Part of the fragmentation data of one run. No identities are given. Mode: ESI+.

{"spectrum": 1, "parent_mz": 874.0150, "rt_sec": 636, "ions": {"339.287": 3, "369.352": 22, "562.527": 4, "575.501": 18, "576.505": 7, "577.519": 19, "579.537": 21, "599.498": 3, "600.499": 4, "603.532": 26, "841.761": 5, "859.773": 100}}

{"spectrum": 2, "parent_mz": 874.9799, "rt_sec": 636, "ions": {"263.236": 4, "369.351": 12, "562.529": 3, "573.492": 5, "575.500": 100, "576.504": 16, "577.518": 90, "579.531": 20, "599.503": 4, "600.504": 8, "601.516": 82, "603.533": 23, "690.619": 5, "841.770": 4, "856.749": 5, "857.758": 10, "859.772": 88}}

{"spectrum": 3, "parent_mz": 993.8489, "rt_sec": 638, "ions": {"293.285": 3, "599.503": 3, "601.517": 78, "603.533": 27, "627.530": 15, "629.548": 100, "631.565": 84, "908.775": 21, "911.806": 9, "928.831": 6, "993.860": 8}}

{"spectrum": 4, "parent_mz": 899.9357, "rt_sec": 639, "ions": {"265.253": 3, "563.505": 3, "575.502": 23, "577.517": 15, "589.517": 21, "591.534": 100, "593.550": 31, "600.507": 4, "601.515": 5, "602.518": 8, "603.533": 64, "605.548": 5, "617.548": 34, "882.755": 3, "890.799": 10}}

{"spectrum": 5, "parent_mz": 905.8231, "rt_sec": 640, "ions": {"576.503": 1, "577.510": 1, "591.534": 2, "601.516": 3, "602.521": 10, "603.526": 21, "604.532": 23, "605.540": 22, "606.546": 22, "607.556": 14, "608.559": 11, "631.556": 1, "632.562": 2, "870.788": 1, "888.798": 6, "899.789": 6, "902.959": 2, "905.821": 100}}

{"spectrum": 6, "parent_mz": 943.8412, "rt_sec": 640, "ions": {"59.064": 7, "907.770": 14, "923.770": 27, "940.855": 1, "943.841": 100}}

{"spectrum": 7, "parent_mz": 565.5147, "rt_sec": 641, "ions": {"195.035": 12, "329.005": 6, "371.053": 49, "563.537": 100, "565.519": 96}}

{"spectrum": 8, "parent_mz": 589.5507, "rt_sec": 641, "ions": {"195.035": 11, "201.043": 4, "310.999": 3, "329.006": 9, "371.053": 38, "395.072": 5, "563.536": 55, "565.519": 100, "587.657": 3}}

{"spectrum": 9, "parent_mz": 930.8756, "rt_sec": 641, "ions": {"580.536": 20, "600.505": 25, "601.513": 42, "602.521": 37, "603.526": 42, "604.537": 23, "605.541": 29, "606.552": 22, "607.557": 23, "628.537": 46, "629.542": 66, "630.552": 53, "631.558": 84, "632.568": 73, "633.572": 87, "651.534": 21, "657.570": 20, "913.812": 100}}

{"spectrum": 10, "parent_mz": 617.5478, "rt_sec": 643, "ions": {"369.351": 3, "587.536": 45, "591.533": 51, "617.548": 100}}

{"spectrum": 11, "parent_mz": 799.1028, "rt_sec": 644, "ions": {"217.017": 24, "411.045": 44, "587.051": 3, "587.536": 22, "591.530": 28, "605.071": 13, "617.175": 4, "617.549": 100, "799.103": 4}}

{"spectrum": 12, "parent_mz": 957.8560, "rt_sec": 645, "ions": {"315.268": 4, "341.307": 3, "599.500": 3, "603.531": 3, "605.549": 54, "607.560": 11, "608.564": 5, "627.530": 5, "633.584": 9, "653.549": 51, "655.563": 36, "656.555": 4, "657.579": 9, "681.575": 3, "937.815": 31, "940.827": 6, "954.847": 81, "957.851": 100}}

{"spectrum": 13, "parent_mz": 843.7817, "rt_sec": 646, "ions": {"184.071": 7, "527.483": 3, "537.525": 47, "561.523": 100, "563.542": 6, "565.550": 3, "575.502": 16, "577.526": 3, "587.539": 9, "619.562": 47, "619.639": 3, "817.769": 8, "834.594": 30, "834.665": 4, "834.790": 28, "843.780": 61}}

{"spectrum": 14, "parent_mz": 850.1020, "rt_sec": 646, "ions": {"537.520": 39, "550.502": 4, "552.501": 13, "552.558": 4, "561.520": 71, "563.542": 12, "575.503": 28, "576.506": 17, "577.509": 6, "587.529": 4, "587.557": 7, "601.510": 6, "619.566": 22, "619.613": 8, "834.602": 20, "834.651": 4, "834.792": 20, "843.779": 100}}

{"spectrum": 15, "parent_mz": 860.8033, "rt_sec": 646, "ions": {"537.524": 11, "551.500": 3, "552.504": 6, "561.523": 39, "563.538": 66, "565.555": 3, "575.500": 19, "576.507": 16, "577.515": 4, "587.537": 47, "589.554": 6, "601.515": 10, "619.563": 6, "834.592": 7, "834.796": 8, "843.775": 45, "849.774": 24, "860.797": 100}}

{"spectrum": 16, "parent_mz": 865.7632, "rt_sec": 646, "ions": {"537.522": 7, "561.522": 40, "563.535": 79, "565.555": 5, "566.525": 4, "575.501": 16, "576.506": 7, "577.511": 7, "578.523": 6, "587.537": 45, "592.538": 5, "601.520": 10, "619.562": 5, "834.793": 8, "843.781": 31, "849.770": 16, "860.785": 100, "865.763": 100}}

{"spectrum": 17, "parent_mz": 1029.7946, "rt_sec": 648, "ions": {"195.034": 5, "625.518": 3, "631.563": 5, "633.582": 9, "651.533": 3, "653.550": 9, "659.598": 11, "679.564": 9, "681.581": 5, "683.595": 3, "942.853": 3, "963.835": 12, "980.864": 100, "1029.786": 6}}

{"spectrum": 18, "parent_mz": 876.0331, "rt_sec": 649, "ions": {"575.503": 4, "576.506": 9, "577.514": 4, "578.519": 10, "601.518": 4, "602.521": 10, "605.546": 23, "631.565": 100}}

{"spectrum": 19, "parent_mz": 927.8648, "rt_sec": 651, "ions": {"909.787": 62, "924.803": 3, "925.793": 100}}

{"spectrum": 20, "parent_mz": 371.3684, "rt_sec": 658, "ions": {"116.968": 18, "147.116": 3, "148.120": 4, "162.136": 5, "184.855": 6, "195.036": 100, "268.950": 8, "310.997": 9, "329.006": 21, "353.042": 7, "355.068": 5}}

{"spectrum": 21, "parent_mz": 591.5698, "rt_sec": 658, "ions": {"57.072": 1, "71.086": 1, "184.855": 2, "195.035": 31, "244.212": 1, "261.243": 1, "268.950": 3, "285.011": 3, "310.994": 6, "329.008": 10, "353.040": 4, "355.070": 2, "369.875": 1, "371.055": 31, "371.099": 1, "371.225": 1, "371.357": 32, "591.569": 100}}

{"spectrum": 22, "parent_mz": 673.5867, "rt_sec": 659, "ions": {"369.351": 100, "371.052": 11, "371.358": 10, "591.496": 4, "591.568": 74, "668.607": 3, "668.638": 10, "673.595": 83}}

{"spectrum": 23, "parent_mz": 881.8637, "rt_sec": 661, "ions": {"579.534": 53, "580.537": 100, "607.564": 47, "608.568": 49}}

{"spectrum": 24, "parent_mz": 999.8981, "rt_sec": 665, "ions": {"59.064": 4, "573.489": 1, "599.502": 2, "601.518": 23, "603.536": 2, "683.595": 1, "685.612": 25, "687.626": 26, "713.640": 1, "967.867": 5, "984.895": 21, "996.751": 1, "999.903": 100}}

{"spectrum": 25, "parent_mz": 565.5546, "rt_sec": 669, "ions": {"57.073": 1, "71.088": 1, "147.117": 1, "161.132": 2, "175.148": 1, "195.035": 4, "215.179": 1, "259.243": 1, "287.274": 1, "329.008": 2, "369.351": 34, "371.055": 11, "565.554": 100}}

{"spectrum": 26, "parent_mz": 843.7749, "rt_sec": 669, "ions": {"369.350": 6, "565.554": 13, "661.600": 49, "843.775": 100}}

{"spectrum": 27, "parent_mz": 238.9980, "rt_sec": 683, "ions": {"105.035": 2, "116.968": 11, "117.971": 4, "152.891": 3, "154.086": 2, "155.044": 6, "155.081": 2, "163.075": 10, "170.082": 5, "179.025": 2, "180.978": 9, "195.037": 4, "196.039": 18, "197.041": 52, "197.092": 16, "197.134": 4, "198.989": 3, "239.000": 100}}

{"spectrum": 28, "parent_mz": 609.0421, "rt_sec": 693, "ions": {"217.018": 17, "393.035": 100, "415.206": 3, "609.049": 18}}

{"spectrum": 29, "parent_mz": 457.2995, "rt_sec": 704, "ions": {"59.063": 18, "195.036": 4, "217.017": 5, "221.088": 5, "238.998": 7, "263.079": 13, "314.986": 47, "332.996": 16, "355.006": 5, "371.053": 5, "396.989": 100, "399.254": 5, "457.303": 77}}

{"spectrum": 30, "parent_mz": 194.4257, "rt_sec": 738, "ions": {"88.938": 14, "114.953": 4, "116.968": 100, "134.978": 5, "152.989": 4}}

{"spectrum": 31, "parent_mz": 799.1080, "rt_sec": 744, "ions": {"217.017": 55, "411.046": 100, "587.055": 10, "605.073": 34, "781.080": 4, "799.101": 17}}

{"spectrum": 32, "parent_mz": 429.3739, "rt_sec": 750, "ions": {"149.096": 2, "163.111": 4, "165.090": 20, "177.091": 3, "191.106": 2, "193.020": 1, "193.056": 2, "195.035": 16, "205.121": 3, "219.137": 2, "235.067": 3, "310.996": 2, "329.007": 5, "353.045": 1, "371.053": 34, "401.337": 1, "411.358": 1, "429.371": 100}}

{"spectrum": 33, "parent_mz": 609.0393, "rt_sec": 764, "ions": {"217.017": 13, "393.035": 100, "609.045": 13}}

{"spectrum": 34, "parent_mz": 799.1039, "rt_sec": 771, "ions": {"217.018": 56, "411.046": 100, "587.056": 9, "605.072": 34, "781.079": 3, "799.100": 16}}

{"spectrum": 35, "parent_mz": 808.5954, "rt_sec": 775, "ions": {"184.073": 21, "614.181": 34, "760.586": 58, "784.581": 100}}

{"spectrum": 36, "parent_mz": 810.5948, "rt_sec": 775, "ions": {"184.073": 3, "557.162": 4, "614.181": 5, "616.176": 100, "784.578": 4, "808.205": 4, "808.582": 8, "810.598": 18}}

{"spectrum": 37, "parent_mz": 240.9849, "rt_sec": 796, "ions": {"71.954": 6, "98.976": 100, "116.986": 5, "140.001": 54, "158.012": 7, "158.996": 19, "159.032": 20, "177.006": 13, "177.043": 10, "180.979": 10, "181.027": 8, "198.988": 3, "200.023": 8, "200.059": 12}}

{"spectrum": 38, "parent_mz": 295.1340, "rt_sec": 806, "ions": {"101.108": 4, "116.968": 12, "195.036": 81, "237.083": 100, "256.963": 7, "274.975": 23, "292.985": 7}}

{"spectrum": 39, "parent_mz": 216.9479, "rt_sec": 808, "ions": {"71.953": 13, "98.976": 65, "114.918": 12, "132.929": 8, "155.068": 15, "157.028": 32, "158.012": 26, "158.958": 9, "173.080": 9, "174.938": 26, "175.002": 10, "175.035": 16, "175.998": 13, "176.021": 11, "190.968": 8, "192.953": 25, "208.979": 8, "216.949": 100}}

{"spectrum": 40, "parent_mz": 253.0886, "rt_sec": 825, "ions": {"59.064": 35, "116.968": 30, "195.036": 100, "253.089": 8}}

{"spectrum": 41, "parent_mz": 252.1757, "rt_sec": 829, "ions": {"59.063": 31, "150.025": 30, "151.047": 23, "151.085": 30, "166.956": 47, "168.076": 20, "168.113": 100, "169.096": 80, "179.105": 24, "184.967": 23, "187.976": 13, "193.091": 15, "194.055": 45, "195.035": 22, "210.126": 37, "210.157": 52, "210.169": 27, "235.167": 89}}

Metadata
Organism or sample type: Rattus norvegicus
Preparation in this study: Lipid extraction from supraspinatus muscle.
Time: 10 days after surgery
Setting: right shoulder
Health: rotator cuff tear
Material: supraspinatus muscle
Dataset: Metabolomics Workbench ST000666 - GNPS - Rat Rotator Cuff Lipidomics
